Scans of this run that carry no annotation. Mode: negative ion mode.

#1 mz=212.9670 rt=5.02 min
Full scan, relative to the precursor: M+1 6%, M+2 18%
ions = [(59.0146, 100)]

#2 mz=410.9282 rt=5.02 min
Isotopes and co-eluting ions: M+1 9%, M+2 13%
ions = [(59.0114, 100), (61.0188, 5), (96.0459, 4), (99.0116, 4), (114.9787, 5), (117.0037, 5), (152.9986, 5), (156.9927, 38), (158.9887, 24), (214.9908, 5)]

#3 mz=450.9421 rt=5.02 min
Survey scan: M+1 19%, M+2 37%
ions = [(59.0135, 75), (156.9874, 100)]

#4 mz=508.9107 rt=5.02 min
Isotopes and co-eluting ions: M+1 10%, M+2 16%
ions = [(59.0135, 55), (60.9936, 4), (116.9566, 9), (156.9892, 100), (158.9923, 4), (214.9269, 4), (253.0737, 4), (367.2568, 4), (446.7068, 4), (451.3253, 13)]

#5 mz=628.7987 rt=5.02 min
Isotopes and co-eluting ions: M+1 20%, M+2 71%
ions = [(59.0146, 7), (60.9925, 7), (114.9802, 7), (116.9627, 7), (156.9892, 17), (160.9510, 14), (236.8591, 7), (278.9288, 7), (334.8348, 100), (432.8151, 40)]

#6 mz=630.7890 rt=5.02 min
ions = [(141.0160, 14), (156.9892, 14), (236.8634, 14), (292.8326, 14), (334.8348, 100), (336.8333, 38), (390.8021, 62), (432.8151, 32), (434.8143, 29), (488.7874, 19)]

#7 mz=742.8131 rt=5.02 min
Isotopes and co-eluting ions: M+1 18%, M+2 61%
ions = [(59.0157, 10), (114.9832, 20), (156.9927, 29), (158.9675, 20), (294.8947, 20), (350.8651, 62), (392.8690, 39), (448.8448, 100), (488.7688, 20), (546.8141, 29)]

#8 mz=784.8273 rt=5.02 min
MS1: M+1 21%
ions = [(156.9892, 7), (294.8995, 8), (392.8801, 62), (434.8143, 3), (490.8526, 100), (588.8295, 47), (686.8115, 3)]

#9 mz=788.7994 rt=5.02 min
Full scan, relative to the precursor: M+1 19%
ions = [(156.9910, 10), (392.8745, 17), (432.8093, 35), (448.8478, 21), (450.8418, 17), (490.8526, 21), (492.8535, 17), (530.7883, 100), (548.8073, 48), (628.7687, 28)]

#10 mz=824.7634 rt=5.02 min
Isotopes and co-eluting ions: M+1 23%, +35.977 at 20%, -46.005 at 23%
ions = [(114.9757, 8), (156.9927, 32), (157.9927, 16), (432.8122, 39), (492.8441, 16), (530.7851, 100), (546.8141, 16), (590.8261, 16), (622.7469, 16), (628.7582, 67)]

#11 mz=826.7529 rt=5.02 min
ions = [(156.9874, 11), (432.8093, 11), (488.7657, 18), (530.7754, 25), (532.7878, 34), (586.7546, 100), (604.7275, 7), (628.7864, 15), (630.7507, 30), (684.7213, 51)]

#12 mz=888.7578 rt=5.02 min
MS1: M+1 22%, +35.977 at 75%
ions = [(530.7851, 21), (532.7814, 32), (586.7581, 44), (628.7723, 40), (630.7578, 76), (648.7930, 14), (684.7286, 100), (728.7512, 40), (746.7748, 14), (782.7081, 33)]

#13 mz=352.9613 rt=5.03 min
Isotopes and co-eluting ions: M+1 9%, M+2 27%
ions = [(59.0146, 100), (156.9910, 17)]

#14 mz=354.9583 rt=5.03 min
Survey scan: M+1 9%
ions = [(59.0136, 100), (60.9936, 6), (114.9787, 16), (156.9875, 18)]

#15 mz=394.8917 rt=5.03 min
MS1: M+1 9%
ions = [(59.0136, 100), (114.9802, 7), (156.9893, 30), (196.9249, 2)]

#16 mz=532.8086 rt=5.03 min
ions = [(59.0146, 10), (141.0127, 14), (156.9910, 14), (236.8592, 67), (238.8575, 17), (292.8231, 17), (334.8324, 100), (336.8386, 20), (390.8078, 7), (432.8153, 7)]

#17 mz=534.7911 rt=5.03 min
ions = [(59.0125, 16), (141.0144, 100), (142.9753, 11), (156.9945, 58), (236.8592, 53), (238.8618, 16), (292.8231, 21), (334.8350, 36), (336.8334, 32), (374.7711, 81)]

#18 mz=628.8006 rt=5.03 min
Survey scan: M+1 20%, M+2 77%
ions = [(59.0190, 4), (116.9566, 8), (156.9910, 8), (160.9439, 8), (236.8614, 26), (334.8350, 100), (370.8205, 8), (432.8094, 92), (504.7613, 8), (531.1512, 8)]

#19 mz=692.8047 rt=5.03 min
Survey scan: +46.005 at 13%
ions = [(156.9893, 32), (334.8298, 18), (336.8282, 19), (390.8051, 27), (432.8094, 68), (434.8115, 74), (488.7845, 100), (530.7918, 18), (532.7849, 32), (586.7480, 35)]

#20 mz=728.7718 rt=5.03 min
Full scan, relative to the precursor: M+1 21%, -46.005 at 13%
ions = [(60.9914, 28), (156.9893, 28), (160.9546, 28), (238.8597, 28), (432.8065, 100), (434.8086, 87), (488.7876, 69), (530.7886, 42), (532.7816, 69), (586.7549, 55)]

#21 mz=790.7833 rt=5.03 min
ions = [(156.9928, 13), (432.8036, 19), (434.8086, 37), (488.7845, 25), (530.7789, 29), (532.7881, 67), (550.8176, 13), (586.7549, 100), (630.7686, 25), (684.7289, 21)]

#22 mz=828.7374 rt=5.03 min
ions = [(156.9893, 20), (160.9653, 20), (434.7998, 20), (472.7407, 30), (532.8010, 30), (570.7373, 100), (586.7447, 30), (588.7479, 50), (630.7686, 30), (668.7061, 64)]

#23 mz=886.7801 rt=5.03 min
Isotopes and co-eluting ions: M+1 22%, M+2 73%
ions = [(156.9928, 11), (432.8065, 17), (530.7983, 33), (548.8240, 17), (628.7761, 100), (644.7940, 17), (646.8010, 34), (726.7460, 39), (744.7642, 17), (824.7080, 17)]

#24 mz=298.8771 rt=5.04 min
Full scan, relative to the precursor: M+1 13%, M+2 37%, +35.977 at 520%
ions = [(59.0146, 81), (59.9903, 8), (60.9969, 8), (72.9730, 11), (98.9502, 100), (101.0327, 3), (114.9802, 5), (130.9413, 35), (201.0302, 5), (236.8614, 89)]

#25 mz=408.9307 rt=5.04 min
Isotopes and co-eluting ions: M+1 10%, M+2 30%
ions = [(59.0125, 100), (64.9520, 3), (72.9934, 3), (89.0298, 3), (111.0098, 3), (114.9772, 3), (124.0052, 3), (146.0804, 7), (156.9857, 58), (311.1588, 4)]

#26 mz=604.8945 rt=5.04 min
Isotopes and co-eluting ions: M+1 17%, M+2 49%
ions = [(59.0136, 40), (60.9914, 20), (114.9802, 40), (116.9551, 20), (156.9945, 100), (254.9597, 20), (305.1175, 20), (308.8774, 20), (352.9479, 20), (436.7095, 20)]

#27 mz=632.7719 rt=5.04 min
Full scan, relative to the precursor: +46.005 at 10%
ions = [(59.0125, 18), (141.0161, 27), (156.9928, 27), (238.9900, 27), (278.9171, 27), (334.8298, 18), (338.9309, 36), (374.7738, 63), (434.8232, 27), (472.7560, 100)]

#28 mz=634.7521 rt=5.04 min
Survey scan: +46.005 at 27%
ions = [(142.9719, 14), (156.9875, 21), (338.9413, 14), (340.9234, 28), (374.7629, 35), (376.7679, 55), (376.9043, 59), (430.7333, 100), (472.7438, 28), (474.7442, 28)]

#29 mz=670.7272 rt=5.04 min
ions = [(59.0179, 12), (156.9875, 25), (278.9265, 25), (376.7679, 37), (376.9043, 37), (430.7333, 100), (472.7468, 50), (474.7534, 69), (474.8789, 25), (528.7023, 50)]

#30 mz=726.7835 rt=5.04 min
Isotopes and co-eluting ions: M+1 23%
ions = [(114.9833, 7), (156.9945, 7), (158.9657, 7), (160.9439, 7), (334.8350, 26), (374.7629, 7), (432.8124, 100), (509.9429, 7), (528.7056, 7), (530.7918, 71)]

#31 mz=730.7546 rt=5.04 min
ions = [(338.9361, 40), (374.7656, 27), (376.8906, 27), (432.7978, 27), (434.8144, 40), (436.8005, 27), (472.7438, 87), (490.7687, 67), (570.7239, 100), (588.7513, 40)]

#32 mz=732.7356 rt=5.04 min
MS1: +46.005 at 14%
ions = [(156.9857, 36), (338.9490, 36), (376.8933, 36), (430.7216, 36), (432.8708, 54), (436.8975, 36), (474.7503, 90), (528.7153, 100), (572.7400, 72), (626.6952, 54)]

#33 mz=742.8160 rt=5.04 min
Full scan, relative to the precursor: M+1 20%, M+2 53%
ions = [(59.0114, 50), (114.9833, 43), (156.9910, 100), (350.8679, 50), (392.8802, 100), (448.8599, 100), (490.7812, 50), (512.7044, 50), (546.8242, 100), (572.7265, 50)]

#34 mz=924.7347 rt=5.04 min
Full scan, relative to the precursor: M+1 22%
ions = [(156.9857, 100), (158.9516, 21), (530.7918, 25), (586.7617, 50), (606.6922, 25), (628.7796, 25), (630.7722, 75), (684.7399, 50), (728.7249, 25), (782.7281, 25)]

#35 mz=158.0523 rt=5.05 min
ions = [(57.0376, 3), (59.0147, 100), (60.0175, 93)]

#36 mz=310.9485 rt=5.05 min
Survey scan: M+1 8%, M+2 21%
ions = [(59.0114, 100), (61.9898, 3), (66.0347, 3), (72.0754, 3), (73.0307, 3), (79.9597, 3), (96.0075, 3), (97.0333, 3), (98.9474, 3), (156.9893, 6)]

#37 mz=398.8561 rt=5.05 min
ions = [(59.0168, 3), (72.9670, 3), (98.9460, 5), (201.0283, 3), (203.0197, 3), (236.8572, 100), (238.8620, 27), (292.8280, 8), (336.7975, 3)]

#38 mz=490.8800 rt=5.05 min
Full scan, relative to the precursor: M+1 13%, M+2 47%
ions = [(59.0147, 42), (60.9958, 6), (94.9803, 5), (156.9876, 100), (236.8701, 18), (238.8598, 12), (294.9046, 31), (334.8428, 6), (336.8232, 12), (366.8560, 6)]

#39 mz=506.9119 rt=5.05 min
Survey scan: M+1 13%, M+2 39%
ions = [(59.0114, 40), (96.9558, 17), (112.9819, 17), (127.0391, 17), (142.0510, 17), (156.9911, 100), (160.9404, 17), (282.8150, 40), (294.9046, 20), (310.7946, 20)]

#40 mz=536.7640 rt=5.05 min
ions = [(59.0168, 12), (141.0094, 25), (142.9686, 12), (156.9893, 50), (236.8572, 12), (238.8685, 25), (278.9243, 38), (374.7631, 100), (376.7653, 78), (430.7393, 62)]

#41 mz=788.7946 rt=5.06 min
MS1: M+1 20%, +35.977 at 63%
ions = [(156.9929, 19), (392.8721, 19), (394.8774, 29), (432.8155, 39), (450.8392, 19), (530.7759, 100), (546.8277, 29), (548.8209, 29), (628.7728, 57), (646.7834, 29)]

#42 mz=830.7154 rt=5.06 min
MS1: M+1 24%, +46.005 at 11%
ions = [(59.0114, 67), (432.8067, 33), (472.7409, 33), (474.8363, 33), (528.7058, 33), (570.7141, 67), (572.7268, 100), (590.7583, 67), (626.6920, 67), (724.6566, 67)]

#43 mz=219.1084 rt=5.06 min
ions = [(58.0310, 33), (59.0136, 67), (60.9958, 29), (63.9615, 29), (69.0384, 33), (74.0248, 67), (87.0625, 33), (119.0113, 33), (131.0475, 100), (154.9552, 33)]

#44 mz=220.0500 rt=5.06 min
ions = [(41.9987, 33), (79.9535, 67), (80.9657, 100), (85.0393, 33), (106.9827, 33), (120.0206, 33), (124.0115, 67), (148.0164, 33), (151.0183, 33), (202.0198, 33)]

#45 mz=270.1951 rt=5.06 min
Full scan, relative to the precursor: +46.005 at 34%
ions = [(41.0173, 86), (58.0299, 86), (70.0262, 86), (83.0515, 100), (92.0248, 86), (110.0599, 86), (110.9891, 86), (124.0459, 86), (137.0460, 86), (226.9239, 86)]

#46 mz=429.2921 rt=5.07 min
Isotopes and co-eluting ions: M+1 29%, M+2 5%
ions = [(42.0042, 8), (59.0147, 24), (224.1718, 8), (225.1323, 8), (242.1922, 8), (333.2273, 49), (351.2393, 100), (352.2329, 8), (369.2500, 51), (394.2075, 8)]

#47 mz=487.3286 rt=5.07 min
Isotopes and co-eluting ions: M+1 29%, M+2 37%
ions = [(61.9887, 86), (72.9970, 86), (78.9202, 86), (89.0259, 86), (91.0326, 86), (102.0566, 86), (114.0524, 86), (124.0412, 86), (131.0347, 86), (451.3138, 100)]

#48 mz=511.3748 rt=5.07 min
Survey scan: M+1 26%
ions = [(59.0136, 9), (451.3317, 100)]

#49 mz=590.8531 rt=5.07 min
ions = [(59.0222, 9), (123.9958, 9), (156.9911, 71), (158.9871, 9), (252.8996, 9), (294.9046, 37), (296.9037, 37), (350.8654, 100), (392.8860, 28), (451.3228, 92)]

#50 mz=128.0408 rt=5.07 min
ions = [(50.0051, 100), (65.9982, 100)]

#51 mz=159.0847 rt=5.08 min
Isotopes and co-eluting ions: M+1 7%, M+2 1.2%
ions = [(59.0136, 100), (60.9937, 31), (88.0422, 4)]

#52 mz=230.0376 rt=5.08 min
ions = [(40.0164, 43), (45.0013, 43), (56.9994, 43), (59.0126, 50), (63.9604, 50), (79.9812, 100), (82.0289, 50), (83.0323, 50), (96.9974, 100), (112.0102, 50)]

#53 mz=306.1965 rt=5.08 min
ions = [(59.0126, 29), (61.9888, 29), (68.0147, 29), (68.9988, 29), (72.0087, 29), (85.0264, 100), (126.0039, 67), (135.0938, 67), (186.0442, 33), (264.1791, 33)]

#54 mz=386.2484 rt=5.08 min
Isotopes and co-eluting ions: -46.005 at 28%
ions = [(72.9923, 43), (144.0664, 50), (145.0566, 50), (201.1341, 50), (243.1775, 50), (306.2088, 50), (324.2184, 50), (326.2078, 50), (327.1806, 100), (368.2060, 100)]

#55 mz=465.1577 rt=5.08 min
ions = [(42.0024, 7), (111.0189, 100), (124.0006, 7), (140.0184, 7), (152.0270, 7), (154.0558, 7), (179.0572, 7), (296.8217, 13), (405.1250, 13), (456.2566, 13)]

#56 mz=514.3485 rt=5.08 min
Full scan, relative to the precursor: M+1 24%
ions = [(45.9947, 2), (61.9866, 100), (220.8892, 2), (451.3232, 3), (452.3268, 39)]

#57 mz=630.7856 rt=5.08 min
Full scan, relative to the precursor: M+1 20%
ions = [(74.9941, 43), (112.9850, 43), (334.8406, 50), (336.8468, 100), (336.9474, 50), (390.8000, 100), (432.8130, 50), (434.7769, 50), (488.7758, 50), (601.3190, 50)]

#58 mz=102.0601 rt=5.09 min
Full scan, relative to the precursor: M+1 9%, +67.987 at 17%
ions = [(41.9987, 100), (42.5048, 29)]

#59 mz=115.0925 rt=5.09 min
ions = [(41.0029, 3), (43.2261, 2), (57.0334, 2), (58.8367, 3), (59.0136, 100)]

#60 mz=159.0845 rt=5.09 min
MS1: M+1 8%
ions = [(59.0126, 100), (60.9937, 29), (87.0573, 2), (88.0395, 5), (98.0618, 2)]

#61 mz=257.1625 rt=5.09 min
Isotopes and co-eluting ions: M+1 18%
ions = [(41.9997, 5), (59.0136, 100), (60.9904, 8), (82.0632, 5), (83.0477, 31), (88.0422, 5), (111.0174, 13), (114.9804, 8), (130.0858, 38), (159.0758, 8)]

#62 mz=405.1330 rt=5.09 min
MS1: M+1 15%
ions = [(41.9987, 29), (59.0136, 29), (80.9632, 29), (99.0538, 29), (101.0328, 29), (110.0231, 29), (111.0203, 100), (149.0441, 33), (154.0418, 67), (327.2035, 33)]

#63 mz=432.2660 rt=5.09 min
ions = [(59.0126, 11), (61.9899, 100), (62.8938, 5), (74.0224, 5), (236.8682, 6), (334.2365, 6), (352.2412, 6), (370.2502, 6), (370.8751, 6), (402.1999, 6)]

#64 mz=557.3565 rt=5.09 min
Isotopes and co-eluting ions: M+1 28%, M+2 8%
ions = [(145.1057, 6), (149.0458, 18), (172.0712, 18), (202.0859, 12), (285.1503, 12), (334.8431, 18), (428.2845, 12), (497.3038, 12), (527.3306, 100), (539.3384, 18)]

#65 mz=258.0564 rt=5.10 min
ions = [(59.0147, 100), (60.0176, 50), (60.9948, 43), (71.0129, 50), (74.9892, 43), (101.0809, 50), (114.9714, 50), (130.0970, 50), (131.0927, 50), (168.0232, 50)]

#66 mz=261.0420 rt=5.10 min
ions = [(41.9978, 4), (59.0115, 15), (60.9926, 100), (61.9844, 4), (72.9719, 67), (80.9645, 8), (90.9697, 8), (98.9489, 8), (116.9614, 11), (154.9187, 15)]

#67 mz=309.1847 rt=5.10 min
ions = [(59.0180, 33), (78.9564, 33), (82.0314, 33), (110.0246, 33), (124.0100, 100), (159.0812, 33), (161.1100, 33), (179.0873, 33), (193.0926, 33), (194.0996, 33)]

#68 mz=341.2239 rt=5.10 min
ions = [(59.0126, 67), (83.0515, 100), (116.0664, 33), (124.0069, 33), (159.0741, 67), (160.0789, 33), (184.9819, 33), (204.0364, 33), (261.0296, 33), (267.1867, 67)]

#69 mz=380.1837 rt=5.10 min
ions = [(72.0063, 43), (72.9911, 43), (81.9640, 43), (88.0435, 43), (111.0115, 43), (112.0414, 43), (118.9761, 43), (124.0116, 50), (159.0741, 100), (200.0335, 50)]

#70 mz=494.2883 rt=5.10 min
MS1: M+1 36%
ions = [(59.0201, 9), (61.9866, 8), (114.0165, 8), (122.0181, 8), (124.0085, 100), (126.1522, 8), (128.0423, 8), (152.0703, 8), (236.8639, 19), (451.3142, 9)]

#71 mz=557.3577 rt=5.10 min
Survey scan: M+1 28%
ions = [(149.0441, 13), (154.0645, 4), (159.0812, 9), (172.0712, 13), (202.0700, 9), (334.8329, 4), (339.2161, 4), (411.2292, 4), (527.3146, 100), (539.3091, 18)]

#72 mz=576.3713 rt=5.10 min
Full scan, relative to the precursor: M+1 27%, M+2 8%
ions = [(79.9573, 2), (122.9731, 7), (124.0053, 100), (142.0545, 5), (159.0812, 2), (318.8762, 2), (416.8280, 2), (478.7061, 2), (567.2720, 2)]

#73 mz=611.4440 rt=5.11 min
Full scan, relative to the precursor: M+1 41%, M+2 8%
ions = [(98.0229, 4), (114.0600, 4), (115.0784, 4), (124.0132, 9), (139.0241, 4), (143.0595, 4), (157.0018, 4), (159.0741, 100), (198.1201, 4), (199.0925, 4)]

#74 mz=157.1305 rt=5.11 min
ions = [(59.0147, 100)]

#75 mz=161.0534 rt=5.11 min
ions = [(59.0147, 8), (60.9937, 100), (62.9953, 2), (72.9683, 26), (85.0316, 2), (101.0569, 2)]

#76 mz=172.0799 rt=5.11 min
ions = [(41.0146, 67), (42.0006, 33), (43.0203, 33), (55.0160, 33), (58.0461, 33), (60.9926, 100), (68.0124, 100), (73.0319, 67), (82.0289, 33), (83.0631, 33)]

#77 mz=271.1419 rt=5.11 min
ions = [(41.9987, 50), (58.0300, 43), (59.0126, 100), (61.9888, 43), (70.0287, 43), (83.0554, 50), (112.0176, 50), (209.1588, 50), (253.0720, 50), (271.1430, 50)]

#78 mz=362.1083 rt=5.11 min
ions = [(59.0137, 67), (61.9888, 67), (72.9935, 67), (108.0159, 33), (123.0323, 33), (143.0276, 33), (159.0776, 33), (200.0454, 33), (236.8617, 100), (242.0590, 67)]

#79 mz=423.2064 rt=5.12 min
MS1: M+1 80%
ions = [(59.0104, 100), (61.9877, 33), (83.0131, 29), (89.0246, 29), (96.0062, 29), (111.0174, 29), (124.0053, 33), (141.0213, 33), (149.0459, 33), (325.1148, 67)]

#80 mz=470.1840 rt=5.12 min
ions = [(61.9888, 100), (72.9935, 29), (89.0419, 29), (98.0285, 29), (111.0840, 29), (115.0603, 29), (116.0710, 29), (128.0327, 33), (219.0946, 33), (410.2950, 33)]

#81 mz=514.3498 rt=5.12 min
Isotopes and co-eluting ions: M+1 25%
ions = [(61.9888, 100), (452.3299, 16)]

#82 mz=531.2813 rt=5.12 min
ions = [(61.9877, 100), (78.9190, 60), (122.9715, 20), (159.0794, 20), (189.0677, 20), (257.1368, 20), (328.2059, 20), (441.1028, 20), (452.3269, 60), (531.2881, 40)]

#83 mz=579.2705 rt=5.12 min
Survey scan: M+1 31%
ions = [(59.0115, 21), (124.0006, 25), (125.0152, 25), (126.9062, 100), (207.0484, 25), (229.0843, 75), (257.1503, 25), (320.8240, 25), (322.9671, 25), (481.1629, 50)]

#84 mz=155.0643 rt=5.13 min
ions = [(57.9775, 3), (59.0136, 100), (68.0262, 15), (68.9987, 3), (76.9710, 3), (94.9775, 3), (96.9571, 3)]

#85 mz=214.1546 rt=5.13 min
ions = [(41.9996, 100), (57.9764, 100), (60.0196, 50), (81.0327, 100), (82.0440, 50), (83.0553, 50), (98.0033, 50), (126.0147, 100), (130.0888, 50), (155.0181, 100)]

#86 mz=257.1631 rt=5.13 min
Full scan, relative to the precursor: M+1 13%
ions = [(41.9987, 15), (59.0136, 31), (60.9947, 6), (81.0339, 15), (83.0476, 36), (99.9494, 4), (114.9727, 6), (124.0067, 8), (130.0872, 100), (195.1501, 10)]

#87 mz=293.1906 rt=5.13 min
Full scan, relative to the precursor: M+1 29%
ions = [(83.0527, 15), (89.0258, 15), (112.9968, 15), (131.0909, 15), (138.0183, 15), (203.0176, 15), (214.9146, 15), (220.1460, 73), (221.1563, 100), (236.1050, 59)]

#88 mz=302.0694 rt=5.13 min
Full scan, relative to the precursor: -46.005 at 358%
ions = [(59.0157, 50), (61.9898, 100), (79.9572, 100), (122.0241, 50), (124.0036, 50), (136.0148, 50), (138.0266, 100), (182.0195, 100), (220.1564, 50), (224.0139, 50)]

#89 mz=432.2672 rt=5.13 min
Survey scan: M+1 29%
ions = [(45.9937, 3), (61.9887, 100), (114.0223, 3), (225.1512, 3), (243.1597, 3), (272.0806, 3), (334.2412, 7), (370.2334, 13), (372.0826, 3), (402.1711, 3)]

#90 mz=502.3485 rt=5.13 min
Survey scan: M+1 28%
ions = [(61.9898, 100), (80.9163, 13), (83.0501, 13), (113.0207, 15), (124.0098, 15), (145.0479, 15), (207.0522, 15), (229.0818, 30), (422.2994, 15), (481.1652, 30)]

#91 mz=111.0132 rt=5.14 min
ions = [(41.9987, 100), (57.9785, 43), (65.0064, 43), (65.9913, 50), (69.0057, 43), (79.9547, 43)]

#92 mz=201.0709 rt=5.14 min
ions = [(59.0125, 100), (82.9746, 2), (85.0133, 2), (97.0166, 2), (99.0341, 5), (113.0431, 5), (139.1167, 2), (141.0361, 5), (143.0845, 2), (157.0315, 2)]

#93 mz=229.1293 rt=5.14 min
ions = [(41.9969, 33), (59.0114, 67), (74.0260, 33), (82.0288, 67), (84.0108, 33), (102.0565, 67), (125.0700, 67), (126.0573, 67), (167.1461, 67), (211.1304, 100)]

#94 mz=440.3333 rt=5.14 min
ions = [(42.0005, 86), (110.0436, 86), (124.0083, 86), (125.0370, 86), (141.0177, 86), (142.0576, 100), (149.0422, 86), (152.0319, 86), (356.2239, 100), (422.2994, 100)]

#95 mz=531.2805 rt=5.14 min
ions = [(61.9931, 20), (78.9214, 100), (86.0348, 17), (189.0848, 40), (236.8614, 40), (281.0499, 20), (469.3369, 20), (471.2905, 20), (487.2198, 40), (531.2808, 20)]

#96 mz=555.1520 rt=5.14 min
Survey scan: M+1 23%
ions = [(78.9551, 20), (124.0083, 40), (125.0417, 40), (156.9893, 60), (189.0867, 40), (195.0069, 60), (294.9117, 40), (331.0323, 40), (350.8705, 40), (429.0870, 100)]

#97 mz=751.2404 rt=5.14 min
ions = [(59.0179, 43), (124.0130, 50), (133.0126, 43), (145.0597, 43), (182.0195, 43), (189.0906, 100), (234.0280, 100), (391.1690, 50), (508.1452, 100), (532.1428, 50)]

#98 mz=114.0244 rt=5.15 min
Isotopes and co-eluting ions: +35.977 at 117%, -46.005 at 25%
ions = [(43.0194, 33), (50.0021, 67), (52.0215, 29), (68.0147, 100)]

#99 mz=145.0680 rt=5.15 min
ions = [(43.0194, 100), (56.9973, 100), (60.9948, 100), (69.0384, 43), (72.0480, 43), (73.0319, 43), (83.0144, 43)]

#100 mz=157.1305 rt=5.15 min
ions = [(59.0136, 100)]

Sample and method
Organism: Haliotis discus hannai
Instrument: ABI Sciex 5600 TripleTOF
Preparation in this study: Hepatopancreas of three pooled abalones ground in liquid nitrogen, extracted with methanol:acetonitrile:water 2:2:1, dried and reconstituted; HILIC UHPLC (BEH Amide) on TripleTOF 6600, positive and negative mode.
Material: hepatopancreas
Acclimation: 30 °C for 62 days
Method: negative ion mode, HILIC
Treatment: 31 °C acute heat for 3 hours
Run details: heat exposure: group H exposure to 31°C for 3hours
Project: Metabolomics Adaptation of Juvenile Pacific Abalone Haliotis discus hannai to Heat Stress
